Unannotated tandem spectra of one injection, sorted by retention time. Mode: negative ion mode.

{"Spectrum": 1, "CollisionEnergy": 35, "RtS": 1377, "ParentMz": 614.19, "mz_array": [614.02, 596.74, 591.10, 570.56, 568.85, 566.91, 551.93, 521.86, 482.88, 469.98, 276.02], "intensity_array": [2749, 7123, 9301, 9999, 5688, 2600, 2290, 5234, 9340, 1202, 3686]}

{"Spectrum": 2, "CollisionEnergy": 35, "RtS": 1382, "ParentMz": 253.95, "mz_array": [240.19, 236.00, 223.97, 217.94, 209.84, 209.17, 208.08, 207.23, 183.05], "intensity_array": [251, 7157, 471, 6347, 498, 586, 9999, 7631, 217]}

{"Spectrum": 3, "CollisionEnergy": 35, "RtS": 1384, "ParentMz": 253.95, "mz_array": [238.87, 236.01, 217.84, 216.02, 210.00, 208.07, 207.00, 180.25, 148.90, 137.02], "intensity_array": [262, 7758, 5600, 1764, 214, 9999, 4873, 447, 467, 362]}

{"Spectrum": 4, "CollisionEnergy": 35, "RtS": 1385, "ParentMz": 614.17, "mz_array": [606.08, 595.74, 591.85, 570.16, 567.77, 564.82, 556.92, 525.89, 525.04, 523.86, 518.02], "intensity_array": [1136, 3008, 1449, 9999, 3300, 701, 2148, 952, 475, 1327, 2597]}

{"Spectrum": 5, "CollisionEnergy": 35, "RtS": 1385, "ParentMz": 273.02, "mz_array": [258.01, 255.00, 228.91, 227.06], "intensity_array": [449, 420, 268, 9999]}

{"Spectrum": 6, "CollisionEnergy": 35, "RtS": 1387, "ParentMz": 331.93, "mz_array": [315.82, 285.94, 239.89, 235.82], "intensity_array": [360, 9999, 1606, 422]}

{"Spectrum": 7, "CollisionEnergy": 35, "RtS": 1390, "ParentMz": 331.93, "mz_array": [314.08, 288.16, 285.97, 239.92], "intensity_array": [574, 766, 9999, 1514]}

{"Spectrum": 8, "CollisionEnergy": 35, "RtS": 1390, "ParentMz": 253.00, "mz_array": [207.02], "intensity_array": [9999]}

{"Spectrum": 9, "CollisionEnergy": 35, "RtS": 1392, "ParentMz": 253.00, "mz_array": [209.03, 206.98], "intensity_array": [231, 9999]}

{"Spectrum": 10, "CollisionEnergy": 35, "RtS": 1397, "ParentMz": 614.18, "mz_array": [605.50, 595.51, 567.80, 533.17, 328.22], "intensity_array": [3325, 1889, 9999, 5512, 3010]}

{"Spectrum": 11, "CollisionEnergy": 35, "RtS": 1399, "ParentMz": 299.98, "mz_array": [282.01, 263.78, 256.03, 254.14, 253.10], "intensity_array": [593, 331, 539, 9999, 1065]}

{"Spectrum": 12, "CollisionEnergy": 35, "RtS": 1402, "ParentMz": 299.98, "mz_array": [281.89, 256.00, 254.14, 253.09, 231.83, 212.04, 207.89, 206.97], "intensity_array": [1057, 326, 9999, 1060, 580, 219, 337, 360]}

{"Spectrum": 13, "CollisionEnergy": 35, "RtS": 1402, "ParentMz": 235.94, "mz_array": [220.97, 191.87, 148.00, 145.93], "intensity_array": [4008, 8246, 1172, 9999]}

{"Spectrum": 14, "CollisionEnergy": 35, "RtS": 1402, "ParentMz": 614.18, "mz_array": [614.20, 599.86, 596.75, 596.11, 582.48, 571.62, 570.70, 568.66, 556.76, 552.99, 552.21, 546.66, 534.57, 521.94, 507.07, 496.79, 468.01, 467.06], "intensity_array": [7157, 8442, 735, 5766, 4277, 878, 882, 1655, 1026, 3210, 1387, 3806, 9999, 807, 3828, 3798, 1245, 3501]}

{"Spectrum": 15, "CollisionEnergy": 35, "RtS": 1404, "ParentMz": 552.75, "mz_array": [543.65, 537.54, 535.74, 534.57, 525.97, 508.85, 478.96, 424.59, 406.73], "intensity_array": [5444, 7128, 2702, 3801, 4770, 9999, 3840, 2295, 1257]}

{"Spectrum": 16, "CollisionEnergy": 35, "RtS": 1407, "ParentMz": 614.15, "mz_array": [595.95, 577.98, 569.74, 536.32, 533.80, 521.78, 479.73], "intensity_array": [9999, 2293, 4899, 8832, 4465, 3825, 3342]}

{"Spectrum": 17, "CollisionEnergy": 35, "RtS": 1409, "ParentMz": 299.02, "mz_array": [253.10, 207.04], "intensity_array": [9999, 268]}

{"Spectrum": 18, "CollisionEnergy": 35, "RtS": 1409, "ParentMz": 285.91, "mz_array": [267.91, 257.64, 256.08, 249.97, 248.03, 242.11, 239.98], "intensity_array": [886, 252, 276, 415, 202, 1070, 9999]}

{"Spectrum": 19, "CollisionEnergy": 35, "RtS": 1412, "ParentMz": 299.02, "mz_array": [254.97, 253.11], "intensity_array": [341, 9999]}

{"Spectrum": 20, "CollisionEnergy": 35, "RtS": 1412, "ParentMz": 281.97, "mz_array": [245.87, 235.97], "intensity_array": [240, 9999]}

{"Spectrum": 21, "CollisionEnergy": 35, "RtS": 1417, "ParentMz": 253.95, "mz_array": [235.95, 223.47, 217.97, 209.18, 208.05, 207.05, 165.05], "intensity_array": [5981, 512, 2118, 729, 9999, 2264, 242]}

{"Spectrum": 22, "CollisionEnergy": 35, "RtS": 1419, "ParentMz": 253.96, "mz_array": [239.02, 235.93, 224.11, 217.99, 216.08, 210.10, 208.96, 208.01, 207.10], "intensity_array": [397, 2051, 410, 2236, 952, 316, 334, 9999, 3388]}

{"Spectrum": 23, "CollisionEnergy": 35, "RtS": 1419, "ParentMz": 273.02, "mz_array": [257.90, 254.95, 228.98, 227.08, 181.96, 181.01], "intensity_array": [341, 421, 329, 9999, 293, 303]}

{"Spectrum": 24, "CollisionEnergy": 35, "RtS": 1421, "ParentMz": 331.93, "mz_array": [314.01, 288.04, 285.95, 240.03], "intensity_array": [400, 286, 9999, 705]}

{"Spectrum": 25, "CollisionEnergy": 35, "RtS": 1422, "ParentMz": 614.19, "mz_array": [614.43, 605.33, 595.84, 571.77, 570.90, 568.03, 551.96, 550.78, 523.67, 495.51], "intensity_array": [1651, 9999, 3130, 4631, 3227, 1432, 2636, 8075, 4484, 1981]}

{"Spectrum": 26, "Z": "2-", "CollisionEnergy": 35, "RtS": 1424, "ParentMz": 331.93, "mz_array": [314.01, 303.32, 296.51, 285.99, 256.19, 246.14, 240.11, 211.06], "intensity_array": [457, 282, 219, 9999, 236, 207, 547, 265]}

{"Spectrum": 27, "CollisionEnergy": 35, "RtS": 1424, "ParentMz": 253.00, "mz_array": [209.03, 207.07], "intensity_array": [205, 9999]}

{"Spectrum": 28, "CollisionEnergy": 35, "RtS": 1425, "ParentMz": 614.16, "mz_array": [596.67, 594.99, 591.39, 568.66, 567.73, 525.89, 468.12], "intensity_array": [9999, 434, 2304, 4172, 1283, 1727, 1103]}

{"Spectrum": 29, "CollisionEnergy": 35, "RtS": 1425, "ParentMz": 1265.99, "mz_array": [1241.35, 1106.00, 1005.78], "intensity_array": [1226, 9999, 3701]}

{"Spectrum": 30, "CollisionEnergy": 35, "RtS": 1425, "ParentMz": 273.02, "mz_array": [254.96, 228.98, 227.02, 180.90], "intensity_array": [437, 561, 9999, 331]}

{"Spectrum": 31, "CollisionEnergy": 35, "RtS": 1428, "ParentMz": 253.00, "mz_array": [207.06], "intensity_array": [9999]}

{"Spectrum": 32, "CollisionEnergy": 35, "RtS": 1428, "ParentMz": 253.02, "mz_array": [208.96, 207.06], "intensity_array": [281, 9999]}

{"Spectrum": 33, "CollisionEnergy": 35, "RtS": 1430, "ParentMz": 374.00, "mz_array": [359.14, 356.12, 355.14, 345.63, 340.84, 331.06, 329.96, 328.04, 311.62, 310.34, 305.89, 281.92, 278.06, 235.98], "intensity_array": [360, 3401, 284, 464, 802, 666, 2274, 9999, 486, 867, 641, 7987, 433, 780]}

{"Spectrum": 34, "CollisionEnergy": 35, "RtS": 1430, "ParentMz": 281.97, "mz_array": [253.88, 237.95, 235.96], "intensity_array": [222, 457, 9999]}

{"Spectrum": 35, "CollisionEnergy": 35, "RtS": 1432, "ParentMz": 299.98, "mz_array": [299.83, 284.06, 282.03, 272.18, 255.81, 254.11, 253.30, 231.93, 207.07, 177.95, 145.91], "intensity_array": [533, 369, 1282, 338, 458, 9999, 4287, 371, 608, 261, 262]}

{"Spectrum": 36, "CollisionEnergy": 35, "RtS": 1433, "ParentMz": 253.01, "mz_array": [209.10, 207.05], "intensity_array": [384, 9999]}

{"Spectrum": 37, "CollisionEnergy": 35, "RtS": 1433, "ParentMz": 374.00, "mz_array": [356.94, 355.82, 352.43, 337.21, 329.77, 327.99, 313.11, 312.09, 310.00, 282.02, 260.65, 253.78, 235.76], "intensity_array": [550, 3530, 264, 1924, 704, 9560, 254, 743, 447, 9999, 319, 254, 1564]}

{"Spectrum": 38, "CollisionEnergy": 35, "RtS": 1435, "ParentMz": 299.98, "mz_array": [284.15, 281.97, 281.01, 254.07, 253.37, 208.13, 207.11], "intensity_array": [334, 784, 241, 9999, 1539, 293, 246]}

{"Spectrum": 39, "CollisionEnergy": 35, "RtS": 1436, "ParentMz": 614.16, "mz_array": [613.86, 605.24, 590.99, 581.91, 570.42, 553.17, 546.08, 541.33, 526.64, 525.56, 523.91], "intensity_array": [4912, 1793, 9906, 4067, 9999, 1172, 5297, 5659, 2612, 1198, 3254]}

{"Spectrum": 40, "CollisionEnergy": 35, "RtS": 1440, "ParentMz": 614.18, "mz_array": [607.79, 599.60, 598.89, 595.65, 592.70, 570.05, 567.88, 545.74, 529.04, 420.51, 302.49], "intensity_array": [5615, 4670, 3703, 9999, 3095, 6220, 2968, 3415, 7914, 3823, 4719]}

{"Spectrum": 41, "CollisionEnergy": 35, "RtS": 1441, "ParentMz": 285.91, "mz_array": [268.00, 241.98, 239.88], "intensity_array": [537, 965, 9999]}

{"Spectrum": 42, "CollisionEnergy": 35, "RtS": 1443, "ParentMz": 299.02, "mz_array": [253.05, 207.01], "intensity_array": [9999, 262]}

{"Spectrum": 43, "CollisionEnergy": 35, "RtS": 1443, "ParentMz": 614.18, "mz_array": [605.29, 601.99, 571.02, 569.66, 568.77, 567.89, 549.36, 525.04, 523.42], "intensity_array": [1455, 3464, 6201, 1846, 9999, 7997, 1140, 1765, 756]}

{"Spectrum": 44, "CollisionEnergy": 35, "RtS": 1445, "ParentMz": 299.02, "mz_array": [281.10, 253.04], "intensity_array": [218, 9999]}

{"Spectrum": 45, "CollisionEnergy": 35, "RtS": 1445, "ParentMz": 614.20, "mz_array": [614.37, 605.05, 595.93, 590.58, 570.95, 568.87, 566.89, 526.19, 468.93, 361.96], "intensity_array": [5468, 1361, 9999, 2109, 5302, 6083, 9398, 4953, 6796, 2593]}

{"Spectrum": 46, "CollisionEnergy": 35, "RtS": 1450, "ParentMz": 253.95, "mz_array": [235.94, 225.50, 217.91, 215.91, 211.24, 208.03, 207.01, 169.21], "intensity_array": [6406, 373, 2104, 549, 622, 9999, 2719, 218]}

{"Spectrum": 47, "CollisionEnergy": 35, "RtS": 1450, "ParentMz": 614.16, "mz_array": [605.92, 590.44, 585.99, 578.05, 567.88, 559.72, 550.02, 549.28, 545.60, 542.57, 486.99, 329.97], "intensity_array": [9003, 5419, 9999, 2109, 6157, 2883, 942, 2315, 1625, 1076, 1354, 4509]}

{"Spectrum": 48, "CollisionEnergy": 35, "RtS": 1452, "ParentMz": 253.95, "mz_array": [254.02, 239.14, 235.88, 225.99, 224.27, 217.93, 215.80, 208.06, 207.01, 182.23, 156.04], "intensity_array": [321, 260, 5800, 439, 301, 2544, 1271, 9999, 4145, 374, 476]}

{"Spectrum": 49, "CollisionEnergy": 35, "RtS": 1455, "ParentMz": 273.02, "mz_array": [257.91, 255.06, 236.79, 227.09], "intensity_array": [373, 401, 226, 9999]}

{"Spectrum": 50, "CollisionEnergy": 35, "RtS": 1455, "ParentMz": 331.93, "mz_array": [314.01, 285.98, 239.98, 235.93, 215.70], "intensity_array": [390, 9999, 477, 234, 203]}

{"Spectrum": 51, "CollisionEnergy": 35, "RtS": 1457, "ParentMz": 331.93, "mz_array": [313.90, 303.67, 285.99, 284.91, 239.87], "intensity_array": [361, 459, 9999, 756, 1473]}

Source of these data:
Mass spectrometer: LTQ-FT (Thermo Fisher Scientific)
Run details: a blank or control run
Data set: LC-MS analysis of parsley
